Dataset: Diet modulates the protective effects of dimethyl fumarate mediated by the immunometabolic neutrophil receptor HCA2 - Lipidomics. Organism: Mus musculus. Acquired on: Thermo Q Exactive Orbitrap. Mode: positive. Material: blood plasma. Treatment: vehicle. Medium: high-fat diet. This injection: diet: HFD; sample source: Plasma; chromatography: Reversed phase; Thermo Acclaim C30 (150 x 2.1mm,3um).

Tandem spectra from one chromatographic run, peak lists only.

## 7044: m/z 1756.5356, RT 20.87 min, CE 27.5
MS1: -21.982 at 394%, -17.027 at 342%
[161.739,261] / [184.167,256] / [201.819,346] / [276.704,287] / [299.666,301] / [402.993,323] / [557.984,348] / [575.506,638] / [577.525,999] / [578.536,485] / [601.526,582] / [603.537,450] / [1101.683,402] / [1502.731,499]

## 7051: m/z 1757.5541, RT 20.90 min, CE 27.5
[121.101,95] / [263.237,107] / [265.254,117] / [575.504,594] / [576.509,202] / [577.520,508] / [578.526,185] / [599.505,279] / [600.511,101] / [601.521,999] / [602.524,332] / [603.538,713] / [604.541,296] / [627.539,104]

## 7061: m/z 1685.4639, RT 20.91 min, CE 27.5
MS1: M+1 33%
[178.093,337] / [195.327,425] / [390.971,525] / [439.461,572] / [476.785,511] / [484.733,506] / [536.248,547] / [597.495,634] / [765.204,550] / [853.724,999]

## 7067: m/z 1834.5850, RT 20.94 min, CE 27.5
[138.275,537] / [139.838,497] / [143.857,583] / [152.005,632] / [213.597,712] / [226.906,774] / [244.359,808] / [252.813,781] / [306.462,792] / [543.786,968] / [673.544,929] / [811.918,999]

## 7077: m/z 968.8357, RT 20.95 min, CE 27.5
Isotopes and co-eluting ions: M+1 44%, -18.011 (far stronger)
[81.906,257] / [91.953,999] / [95.013,212] / [97.127,200] / [118.024,197] / [193.196,237] / [249.144,232] / [296.760,262] / [502.457,250]

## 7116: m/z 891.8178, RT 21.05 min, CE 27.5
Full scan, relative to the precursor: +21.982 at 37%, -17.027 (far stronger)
[71.086,582] / [81.070,553] / [83.086,455] / [91.951,999] / [97.102,339] / [123.117,341] / [238.214,359] / [306.674,394] / [576.503,356] / [592.532,355] / [593.545,349] / [594.549,555] / [604.531,482] / [868.182,353]

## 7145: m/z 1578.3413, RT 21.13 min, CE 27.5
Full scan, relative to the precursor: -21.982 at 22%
[351.229,22] / [577.517,99] / [578.527,61] / [599.503,133] / [600.507,83] / [603.538,61] / [604.546,45] / [625.521,103] / [626.521,56] / [719.580,22] / [720.583,35] / [881.760,999] / [882.763,980] / [932.802,22]

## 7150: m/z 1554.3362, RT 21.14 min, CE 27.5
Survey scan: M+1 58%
[295.504,24] / [314.955,22] / [454.948,26] / [599.502,48] / [600.510,48] / [603.539,70] / [623.508,51] / [625.516,112] / [627.537,33] / [651.537,33] / [855.749,132] / [856.752,244] / [857.754,103] / [907.776,999]

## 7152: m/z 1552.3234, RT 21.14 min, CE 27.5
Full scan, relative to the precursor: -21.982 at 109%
[188.858,29] / [197.012,26] / [206.234,29] / [228.050,34] / [267.177,36] / [316.387,37] / [351.231,62] / [470.264,40] / [573.487,73] / [577.524,92] / [599.504,113] / [604.541,47] / [855.743,999] / [1130.761,54]

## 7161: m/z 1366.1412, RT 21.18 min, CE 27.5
[109.102,42] / [135.117,51] / [147.117,35] / [161.133,29] / [175.150,25] / [301.215,29] / [351.186,34] / [351.230,770] / [369.353,121] / [370.356,133] / [371.359,45] / [396.374,28] / [583.245,24] / [719.576,999]

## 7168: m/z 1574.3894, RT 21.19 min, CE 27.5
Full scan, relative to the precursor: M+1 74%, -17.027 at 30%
[195.899,201] / [260.873,218] / [276.609,274] / [343.707,268] / [577.521,999] / [603.545,393] / [604.540,346] / [1402.234,369]

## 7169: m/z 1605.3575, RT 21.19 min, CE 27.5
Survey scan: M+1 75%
[113.145,197] / [147.644,211] / [174.069,224] / [303.376,251] / [350.280,343] / [461.606,381] / [907.779,999] / [908.779,770] / [922.985,424] / [1289.889,441] / [1324.435,419]

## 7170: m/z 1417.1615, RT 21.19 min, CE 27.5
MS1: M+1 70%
[182.912,756] / [277.334,809] / [283.999,902] / [307.944,839] / [982.653,999]

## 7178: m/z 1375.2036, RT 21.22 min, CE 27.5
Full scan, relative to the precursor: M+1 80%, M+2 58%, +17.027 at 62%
[194.192,253] / [247.729,305] / [288.107,272] / [369.353,999] / [381.353,279] / [489.783,294] / [756.497,305] / [843.443,287] / [954.802,374]

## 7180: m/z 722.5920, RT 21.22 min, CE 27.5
[91.950,697] / [91.955,421] / [218.830,428] / [350.162,357] / [469.048,433] / [547.062,434] / [722.600,999]

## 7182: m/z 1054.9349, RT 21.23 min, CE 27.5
[86.097,51] / [91.950,203] / [160.807,38] / [184.074,999] / [185.077,100] / [517.221,50]

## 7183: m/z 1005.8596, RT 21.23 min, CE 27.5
[91.950,999] / [157.929,227] / [166.188,259] / [392.927,232] / [551.967,302]

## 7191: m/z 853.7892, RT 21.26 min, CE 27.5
[66.083,256] / [85.115,256] / [91.952,999] / [108.002,250] / [142.820,286] / [269.819,291] / [305.887,284] / [372.306,286] / [579.531,325]

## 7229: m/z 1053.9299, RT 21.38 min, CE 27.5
[86.030,35] / [86.097,59] / [91.953,209] / [145.090,39] / [184.074,999] / [266.279,42] / [674.904,42]

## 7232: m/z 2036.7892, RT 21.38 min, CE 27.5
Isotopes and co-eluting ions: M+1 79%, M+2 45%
[147.117,103] / [149.133,39] / [161.133,104] / [175.149,48] / [189.164,42] / [203.180,35] / [215.180,39] / [233.227,32] / [243.211,64] / [257.227,31] / [259.243,37] / [287.274,35] / [369.353,999] / [370.356,130]

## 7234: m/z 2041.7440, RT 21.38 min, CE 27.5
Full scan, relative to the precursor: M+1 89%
[327.230,407] / [328.234,40] / [369.353,71] / [370.356,44] / [695.576,999] / [696.579,239]

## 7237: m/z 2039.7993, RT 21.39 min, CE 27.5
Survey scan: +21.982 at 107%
[147.117,122] / [149.133,48] / [161.133,129] / [175.148,70] / [189.164,46] / [203.180,45] / [215.180,47] / [233.227,50] / [243.211,96] / [244.214,43] / [287.274,46] / [369.352,999] / [370.356,676] / [371.360,158]

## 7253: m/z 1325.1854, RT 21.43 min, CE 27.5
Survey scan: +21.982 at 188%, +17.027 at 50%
[91.948,412] / [91.954,798] / [168.023,184] / [238.237,187] / [369.352,999] / [431.974,227] / [470.567,213] / [866.379,260] / [907.289,226]

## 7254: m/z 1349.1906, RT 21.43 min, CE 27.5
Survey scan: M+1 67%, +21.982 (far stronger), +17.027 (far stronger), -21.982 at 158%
[95.086,384] / [123.117,380] / [369.351,999] / [435.501,445] / [465.896,389] / [472.244,441] / [623.646,518] / [669.647,421] / [1324.378,567]

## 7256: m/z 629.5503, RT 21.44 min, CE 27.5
[57.070,378] / [67.055,447] / [69.070,395] / [81.070,592] / [83.086,559] / [91.950,911] / [95.086,999] / [97.102,328] / [109.102,561] / [193.909,261] / [438.841,275]

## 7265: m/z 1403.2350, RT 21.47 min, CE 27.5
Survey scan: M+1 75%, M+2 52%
[135.118,442] / [147.117,628] / [161.134,719] / [163.122,325] / [215.182,342] / [315.146,350] / [369.352,999] / [383.370,686] / [395.263,344] / [587.130,417] / [791.252,362] / [1145.973,411]

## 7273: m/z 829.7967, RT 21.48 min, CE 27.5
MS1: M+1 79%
[91.952,703] / [103.890,269] / [249.292,244] / [260.714,232] / [390.251,248] / [413.215,248] / [456.027,236] / [523.476,327] / [570.546,999]

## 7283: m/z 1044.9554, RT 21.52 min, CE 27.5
[81.070,572] / [91.950,968] / [95.086,901] / [109.102,430] / [135.117,574] / [147.117,739] / [149.133,378] / [161.133,427] / [163.149,468] / [189.164,311] / [369.353,999] / [370.356,548] / [393.309,374] / [779.510,366]

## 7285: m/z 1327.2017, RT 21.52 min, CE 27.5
[91.950,999] / [95.086,335] / [239.889,239] / [255.126,307] / [295.342,281] / [369.354,855] / [383.370,487] / [395.318,287] / [565.637,288] / [1250.724,333]

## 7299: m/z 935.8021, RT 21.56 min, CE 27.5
[91.954,761] / [263.186,293] / [335.816,334] / [433.854,276] / [648.126,285] / [822.934,286] / [935.796,999]

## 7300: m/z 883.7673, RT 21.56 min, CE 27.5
[82.953,265] / [91.952,530] / [151.992,311] / [185.173,300] / [473.201,366] / [502.311,396] / [511.945,338] / [883.759,999]

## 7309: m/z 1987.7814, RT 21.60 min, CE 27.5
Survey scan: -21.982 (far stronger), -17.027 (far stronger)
[137.808,41] / [147.117,53] / [158.490,49] / [161.133,111] / [175.148,60] / [176.692,45] / [182.029,43] / [216.001,57] / [250.461,51] / [369.353,999] / [373.021,64] / [604.415,71] / [698.914,67]

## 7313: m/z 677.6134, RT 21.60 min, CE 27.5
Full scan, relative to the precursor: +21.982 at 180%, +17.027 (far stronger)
[91.950,999] / [110.015,442] / [204.925,490] / [516.271,542] / [624.441,585]

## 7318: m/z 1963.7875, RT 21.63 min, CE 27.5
[135.117,67] / [147.117,106] / [149.133,38] / [161.133,111] / [175.149,59] / [189.164,37] / [203.180,35] / [215.180,41] / [233.227,40] / [243.211,63] / [259.243,40] / [287.274,39] / [369.353,999] / [370.356,138]

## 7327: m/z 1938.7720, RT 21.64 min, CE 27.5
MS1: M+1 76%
[135.117,61] / [147.117,108] / [149.132,45] / [161.133,104] / [175.149,43] / [189.164,40] / [203.180,34] / [215.180,45] / [233.227,37] / [243.211,66] / [257.227,32] / [287.274,38] / [369.353,999] / [370.357,140]

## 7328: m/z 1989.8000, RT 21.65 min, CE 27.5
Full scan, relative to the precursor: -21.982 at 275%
[147.117,110] / [149.133,40] / [161.133,120] / [175.149,53] / [189.165,30] / [203.181,36] / [215.181,36] / [233.228,37] / [243.211,59] / [257.228,28] / [259.243,40] / [287.275,34] / [369.353,999] / [370.356,208]

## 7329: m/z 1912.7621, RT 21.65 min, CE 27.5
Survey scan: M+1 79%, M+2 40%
[135.117,65] / [147.117,88] / [149.132,40] / [161.133,91] / [175.148,48] / [189.164,30] / [203.180,33] / [233.228,42] / [243.212,59] / [257.227,37] / [259.243,32] / [287.274,40] / [369.353,999] / [370.356,165]

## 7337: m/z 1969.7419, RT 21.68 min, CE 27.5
[303.230,323] / [304.235,30] / [369.353,117] / [370.356,74] / [371.362,29] / [671.576,999] / [672.579,238]

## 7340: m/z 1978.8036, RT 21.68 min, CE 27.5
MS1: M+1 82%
[147.117,158] / [149.132,54] / [161.133,153] / [175.148,68] / [189.164,61] / [203.180,65] / [215.180,65] / [243.211,71] / [257.227,58] / [287.274,43] / [369.353,999] / [370.356,173] / [383.368,417] / [384.372,50]

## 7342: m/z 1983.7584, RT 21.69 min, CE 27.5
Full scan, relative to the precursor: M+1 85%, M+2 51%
[303.230,500] / [304.234,24] / [369.353,106] / [370.354,53] / [371.362,29] / [372.370,25] / [383.368,72] / [384.371,56] / [507.435,28] / [671.405,37] / [671.577,999] / [672.578,264] / [685.592,383] / [686.597,135]

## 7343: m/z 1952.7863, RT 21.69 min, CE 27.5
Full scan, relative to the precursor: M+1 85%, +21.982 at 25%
[135.117,60] / [147.117,105] / [149.132,43] / [161.133,106] / [175.148,55] / [189.164,43] / [203.180,36] / [215.180,46] / [243.211,54] / [259.244,38] / [287.275,44] / [369.353,999] / [370.356,145] / [383.371,35]

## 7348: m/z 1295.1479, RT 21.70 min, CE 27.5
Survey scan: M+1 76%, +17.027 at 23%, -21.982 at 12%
[91.034,102] / [91.948,599] / [91.955,450] / [194.032,105] / [300.035,139] / [303.229,732] / [304.234,187] / [441.039,126] / [671.575,999] / [672.578,839] / [690.947,130] / [858.035,135]

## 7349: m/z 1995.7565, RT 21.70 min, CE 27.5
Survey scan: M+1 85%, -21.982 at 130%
[147.117,212] / [303.231,321] / [327.231,407] / [329.245,218] / [369.351,577] / [370.357,385] / [383.371,240] / [397.386,294] / [398.389,151] / [671.575,999] / [672.584,353] / [695.575,598] / [696.580,538] / [697.591,906]

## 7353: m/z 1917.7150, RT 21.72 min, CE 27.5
[140.941,87] / [155.615,94] / [197.898,99] / [216.678,113] / [303.230,211] / [369.354,539] / [370.358,138] / [671.578,999] / [672.583,227] / [1042.108,171] / [1409.081,185] / [1475.572,189] / [1615.810,213]

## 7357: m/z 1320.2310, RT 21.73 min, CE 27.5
[91.949,32] / [95.086,40] / [97.102,27] / [109.102,41] / [135.117,61] / [147.117,39] / [149.133,45] / [161.133,44] / [163.149,29] / [303.230,490] / [369.353,115] / [370.356,79] / [371.363,65] / [671.576,999]

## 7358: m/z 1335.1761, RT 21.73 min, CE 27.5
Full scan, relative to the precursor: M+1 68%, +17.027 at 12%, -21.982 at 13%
[303.230,999] / [304.232,215] / [671.575,715] / [672.577,802] / [685.594,510] / [686.594,704]

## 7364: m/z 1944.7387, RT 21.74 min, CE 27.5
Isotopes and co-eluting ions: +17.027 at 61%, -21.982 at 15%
[147.957,54] / [183.273,54] / [225.043,65] / [228.625,52] / [253.506,62] / [303.230,499] / [369.349,74] / [410.912,65] / [492.093,73] / [671.575,999] / [672.577,407] / [673.592,186] / [685.594,308] / [686.598,99]

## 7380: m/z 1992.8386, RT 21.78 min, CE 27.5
[147.117,217] / [161.132,201] / [189.165,212] / [303.232,229] / [369.353,999] / [370.354,261] / [397.385,469] / [398.385,173] / [671.581,304] / [672.587,209] / [685.602,241] / [695.575,539] / [771.783,195] / [1237.396,181]

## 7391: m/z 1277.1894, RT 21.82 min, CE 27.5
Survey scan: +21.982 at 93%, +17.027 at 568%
[91.951,999] / [105.861,133] / [106.979,124] / [147.117,176] / [161.132,141] / [165.050,126] / [175.150,163] / [250.748,130] / [276.695,134] / [369.353,777] / [492.094,158]

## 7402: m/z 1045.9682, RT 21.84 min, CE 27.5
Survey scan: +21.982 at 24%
[81.070,542] / [91.948,904] / [91.954,793] / [110.843,434] / [161.134,547] / [171.082,449] / [297.322,507] / [345.663,412] / [369.354,506] / [397.383,999] / [468.366,433] / [506.891,482] / [752.867,455] / [767.842,510]

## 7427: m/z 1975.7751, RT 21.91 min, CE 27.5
[147.117,61] / [149.133,27] / [161.133,88] / [175.149,42] / [233.228,29] / [243.212,32] / [259.243,25] / [305.246,380] / [306.249,43] / [369.353,583] / [370.356,155] / [371.358,63] / [673.592,999] / [674.594,232]

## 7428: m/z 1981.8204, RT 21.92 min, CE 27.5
[147.117,177] / [149.133,87] / [161.133,163] / [175.148,73] / [243.211,75] / [257.227,61] / [305.246,252] / [312.290,128] / [369.353,999] / [370.356,955] / [371.360,370] / [372.364,60] / [673.592,730] / [680.634,368]

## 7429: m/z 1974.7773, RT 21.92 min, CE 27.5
[147.117,142] / [149.133,63] / [161.133,156] / [162.136,54] / [175.149,77] / [189.165,60] / [233.228,55] / [243.211,75] / [305.246,267] / [369.353,999] / [370.356,869] / [371.359,335] / [372.363,65] / [673.592,789]

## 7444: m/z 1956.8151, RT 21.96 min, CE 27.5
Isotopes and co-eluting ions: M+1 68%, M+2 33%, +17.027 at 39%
[147.117,54] / [161.132,71] / [175.148,41] / [305.246,332] / [312.290,341] / [369.353,444] / [370.356,178] / [371.359,63] / [647.580,61] / [673.592,999] / [674.594,286] / [679.632,46] / [680.637,968] / [681.638,240]

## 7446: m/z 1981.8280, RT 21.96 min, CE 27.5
[147.117,41] / [161.133,46] / [243.210,46] / [305.247,357] / [312.290,180] / [369.353,312] / [370.357,142] / [371.361,68] / [673.591,999] / [673.706,48] / [674.597,259] / [680.636,539] / [680.743,39] / [681.643,110]

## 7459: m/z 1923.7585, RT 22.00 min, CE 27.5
[135.117,26] / [147.117,30] / [161.133,37] / [279.230,116] / [305.246,363] / [306.250,36] / [369.353,205] / [370.356,97] / [371.360,42] / [647.576,226] / [648.580,61] / [673.592,999] / [674.595,245] / [688.599,25]

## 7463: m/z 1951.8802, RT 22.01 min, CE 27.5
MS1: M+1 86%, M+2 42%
[135.117,71] / [147.117,98] / [149.133,47] / [161.133,120] / [175.149,54] / [189.165,46] / [243.211,61] / [287.274,40] / [305.246,95] / [369.353,999] / [370.356,175] / [673.591,181] / [674.594,205] / [675.602,78]

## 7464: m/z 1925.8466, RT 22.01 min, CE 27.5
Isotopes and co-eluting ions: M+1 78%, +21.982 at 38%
[135.117,78] / [147.117,117] / [161.133,121] / [175.149,58] / [243.212,64] / [287.274,49] / [305.246,119] / [369.353,999] / [370.356,199] / [647.578,65] / [648.579,63] / [673.592,203] / [674.595,249] / [675.601,127]

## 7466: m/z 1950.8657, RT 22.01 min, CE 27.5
[135.117,77] / [147.117,113] / [149.133,44] / [161.133,101] / [175.149,52] / [243.212,55] / [287.273,49] / [305.246,288] / [306.249,70] / [369.353,999] / [370.357,64] / [673.591,639] / [674.595,409] / [675.601,101]

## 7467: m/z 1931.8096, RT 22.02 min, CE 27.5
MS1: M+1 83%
[135.117,103] / [147.117,147] / [161.133,140] / [175.149,88] / [189.164,71] / [279.231,121] / [312.290,367] / [313.294,88] / [369.353,999] / [383.369,358] / [647.576,180] / [648.578,115] / [680.636,738] / [681.638,536]
